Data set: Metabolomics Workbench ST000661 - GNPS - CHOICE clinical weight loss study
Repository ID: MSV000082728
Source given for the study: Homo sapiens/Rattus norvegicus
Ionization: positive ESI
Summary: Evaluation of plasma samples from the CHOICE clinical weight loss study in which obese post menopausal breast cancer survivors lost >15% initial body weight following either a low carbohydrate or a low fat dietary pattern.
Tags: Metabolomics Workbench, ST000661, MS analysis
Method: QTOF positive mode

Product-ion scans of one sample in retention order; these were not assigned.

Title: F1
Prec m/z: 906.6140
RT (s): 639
MZ | Height
----- | -----
247.238 | 35
263.236 | 39
265.251 | 102
267.269 | 37
339.288 | 73
341.298 | 37
575.502 | 74
577.515 | 109
601.516 | 627
602.522 | 70
603.531 | 1000
604.533 | 256
605.544 | 968
606.546 | 334
607.551 | 195
608.562 | 101
629.543 | 109
629.569 | 35
867.781 | 51
885.794 | 67
889.795 | 40
902.817 | 51
END

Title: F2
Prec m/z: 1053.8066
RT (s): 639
MZ | Height
----- | -----
116.967 | 67
195.035 | 1000
601.539 | 57
618.546 | 96
859.504 | 45
1018.853 | 74
1053.801 | 84
1053.819 | 206
END

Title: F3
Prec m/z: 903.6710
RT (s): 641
MZ | Height
----- | -----
578.523 | 34
601.518 | 312
602.522 | 545
603.534 | 564
604.537 | 1000
605.549 | 272
606.552 | 474
629.548 | 41
630.554 | 74
886.793 | 119
END

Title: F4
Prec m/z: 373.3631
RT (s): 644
MZ | Height
----- | -----
116.967 | 73
116.984 | 73
137.120 | 79
149.125 | 41
179.121 | 45
195.034 | 141
197.044 | 189
217.019 | 50
263.259 | 164
269.000 | 55
357.073 | 892
373.363 | 1000
END

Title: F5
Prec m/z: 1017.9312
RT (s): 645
MZ | Height
----- | -----
247.241 | 11
367.333 | 10
369.350 | 335
579.524 | 21
649.596 | 39
671.601 | 18
737.691 | 36
957.740 | 22
959.788 | 60
959.828 | 11
1017.928 | 1000
END

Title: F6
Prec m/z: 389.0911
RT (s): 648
MZ | Height
----- | -----
116.969 | 341
134.979 | 49
195.036 | 1000
371.054 | 170
END

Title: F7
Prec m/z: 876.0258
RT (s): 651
MZ | Height
----- | -----
253.251 | 117
327.287 | 42
575.503 | 244
576.507 | 517
577.515 | 279
577.701 | 61
578.521 | 474
579.530 | 1000
580.555 | 174
593.549 | 70
601.514 | 237
602.520 | 638
603.527 | 39
604.541 | 86
815.664 | 40
857.713 | 46
858.760 | 100
866.810 | 34
873.002 | 31
END

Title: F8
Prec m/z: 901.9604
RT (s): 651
MZ | Height
----- | -----
339.282 | 43
576.499 | 50
577.521 | 31
580.537 | 50
600.504 | 85
600.664 | 38
601.511 | 296
602.522 | 1000
603.530 | 323
604.539 | 625
605.557 | 39
628.536 | 89
866.774 | 50
884.778 | 285
884.886 | 31
END

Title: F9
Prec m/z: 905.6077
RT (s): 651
MZ | Height
----- | -----
575.501 | 53
577.516 | 54
578.525 | 38
603.531 | 911
604.534 | 634
605.548 | 1000
606.553 | 772
607.568 | 205
608.572 | 127
631.563 | 107
632.572 | 84
888.811 | 75
END

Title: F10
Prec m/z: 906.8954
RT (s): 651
MZ | Height
----- | -----
577.517 | 336
578.522 | 41
579.524 | 35
603.532 | 180
604.536 | 606
605.542 | 878
606.552 | 751
607.558 | 1000
608.566 | 125
609.569 | 144
632.564 | 55
633.578 | 309
889.813 | 43
END

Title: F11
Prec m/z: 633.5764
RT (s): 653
MZ | Height
----- | -----
68.096 | 15
83.087 | 13
195.038 | 19
264.270 | 19
265.006 | 94
265.267 | 42
265.274 | 30
592.316 | 79
631.552 | 23
633.579 | 1000
END

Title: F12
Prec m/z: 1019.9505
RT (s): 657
MZ | Height
----- | -----
367.335 | 14
369.350 | 396
651.605 | 13
737.689 | 49
1016.680 | 21
1019.948 | 1000
END

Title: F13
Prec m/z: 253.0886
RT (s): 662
MZ | Height
----- | -----
59.065 | 449
88.939 | 36
114.953 | 40
116.969 | 855
134.978 | 70
152.989 | 35
195.036 | 1000
253.090 | 89
END

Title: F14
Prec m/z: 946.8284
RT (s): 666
MZ | Height
----- | -----
549.490 | 40
563.500 | 44
575.505 | 42
577.518 | 769
591.541 | 80
603.536 | 118
605.550 | 116
617.552 | 31
619.562 | 61
631.568 | 55
633.602 | 41
645.578 | 117
647.596 | 1000
659.598 | 127
673.612 | 820
675.627 | 58
687.632 | 47
929.858 | 80
943.899 | 31
END

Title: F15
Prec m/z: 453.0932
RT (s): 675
MZ | Height
----- | -----
217.018 | 283
259.066 | 1000
453.091 | 239
END

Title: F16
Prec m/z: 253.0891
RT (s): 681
MZ | Height
----- | -----
59.064 | 422
88.939 | 31
114.953 | 31
116.969 | 792
134.979 | 57
152.989 | 38
195.036 | 1000
253.089 | 101
END

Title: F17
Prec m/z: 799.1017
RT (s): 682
MZ | Height
----- | -----
217.017 | 540
393.035 | 31
411.046 | 1000
587.056 | 71
605.073 | 332
799.104 | 127
END

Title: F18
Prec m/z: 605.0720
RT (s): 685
MZ | Height
----- | -----
217.017 | 1000
411.045 | 846
587.057 | 34
605.066 | 119
END

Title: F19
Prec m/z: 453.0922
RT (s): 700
MZ | Height
----- | -----
217.018 | 305
259.065 | 1000
453.092 | 283
END

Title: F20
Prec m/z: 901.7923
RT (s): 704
MZ | Height
----- | -----
533.449 | 10
577.528 | 14
599.503 | 7
601.521 | 125
602.519 | 204
603.534 | 99
604.543 | 110
623.493 | 17
628.538 | 23
707.498 | 8
804.484 | 6
884.763 | 7
884.797 | 30
898.875 | 20
898.917 | 9
900.259 | 7
901.798 | 1000
END

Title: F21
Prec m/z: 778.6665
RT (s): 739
MZ | Height
----- | -----
193.018 | 42
221.048 | 234
237.044 | 38
461.294 | 69
473.329 | 270
489.321 | 31
491.341 | 42
713.576 | 33
725.612 | 120
731.583 | 34
743.621 | 1000
761.632 | 147
778.657 | 701
END

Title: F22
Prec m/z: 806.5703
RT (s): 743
MZ | Height
----- | -----
184.073 | 107
451.216 | 14
623.499 | 39
721.474 | 182
743.455 | 202
746.482 | 7
747.494 | 51
788.594 | 7
806.567 | 1000
END

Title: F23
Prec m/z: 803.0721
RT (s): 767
MZ | Height
----- | -----
217.018 | 36
393.036 | 1000
609.045 | 380
803.070 | 417
END

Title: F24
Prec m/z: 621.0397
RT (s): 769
MZ | Height
----- | -----
146.874 | 45
232.983 | 136
324.907 | 236
427.012 | 948
445.021 | 62
603.030 | 580
621.039 | 1000
END

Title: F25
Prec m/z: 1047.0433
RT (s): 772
MZ | Height
----- | -----
658.987 | 328
853.016 | 185
1029.034 | 1000
1047.049 | 189
END

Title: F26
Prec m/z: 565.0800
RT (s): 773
MZ | Height
----- | -----
116.968 | 34
195.036 | 277
268.950 | 33
310.997 | 57
329.007 | 156
371.054 | 1000
565.082 | 78
END

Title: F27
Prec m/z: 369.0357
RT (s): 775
MZ | Height
----- | -----
116.969 | 253
128.968 | 72
156.997 | 146
175.010 | 42
182.841 | 43
193.018 | 148
193.025 | 30
195.035 | 452
224.885 | 104
266.933 | 69
308.980 | 243
326.989 | 384
369.039 | 1000
END

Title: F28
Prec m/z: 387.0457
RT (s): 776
MZ | Height
----- | -----
116.969 | 215
193.020 | 387
195.036 | 1000
369.037 | 726
387.047 | 382
END

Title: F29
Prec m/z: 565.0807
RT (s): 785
MZ | Height
----- | -----
116.968 | 34
195.036 | 272
268.949 | 32
310.996 | 61
329.007 | 152
371.054 | 1000
565.080 | 94
END

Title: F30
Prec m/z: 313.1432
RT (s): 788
MZ | Height
----- | -----
91.056 | 834
118.087 | 287
119.090 | 354
149.023 | 1000
205.086 | 325
313.146 | 516
END

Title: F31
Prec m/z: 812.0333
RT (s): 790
MZ | Height
----- | -----
441.986 | 123
515.900 | 46
618.004 | 1000
812.036 | 260
END

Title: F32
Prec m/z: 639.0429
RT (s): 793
MZ | Height
----- | -----
116.968 | 94
195.036 | 1000
371.057 | 143
389.069 | 146
445.020 | 82
639.042 | 375
END

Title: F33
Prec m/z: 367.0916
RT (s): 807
MZ | Height
----- | -----
59.064 | 777
127.084 | 166
195.037 | 103
284.120 | 36
309.042 | 1000
309.059 | 204
325.181 | 76
340.077 | 194
367.090 | 868
END

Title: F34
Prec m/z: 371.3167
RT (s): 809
MZ | Height
----- | -----
116.968 | 552
134.979 | 43
184.856 | 49
195.036 | 1000
268.948 | 127
310.996 | 128
329.007 | 329
353.045 | 65
END

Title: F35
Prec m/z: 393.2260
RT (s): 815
MZ | Height
----- | -----
113.132 | 35
116.962 | 35
116.967 | 186
149.023 | 1000
167.036 | 95
195.039 | 435
212.876 | 48
217.011 | 72
238.157 | 51
261.144 | 79
268.101 | 81
279.158 | 109
279.181 | 82
314.971 | 203
330.863 | 119
332.928 | 179
352.049 | 61
393.221 | 617
END

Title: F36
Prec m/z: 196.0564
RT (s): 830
MZ | Height
----- | -----
88.939 | 177
89.941 | 39
92.932 | 34
113.951 | 91
114.953 | 68
115.955 | 66
116.968 | 999
117.972 | 1000
134.978 | 46
135.981 | 54
154.977 | 112
END
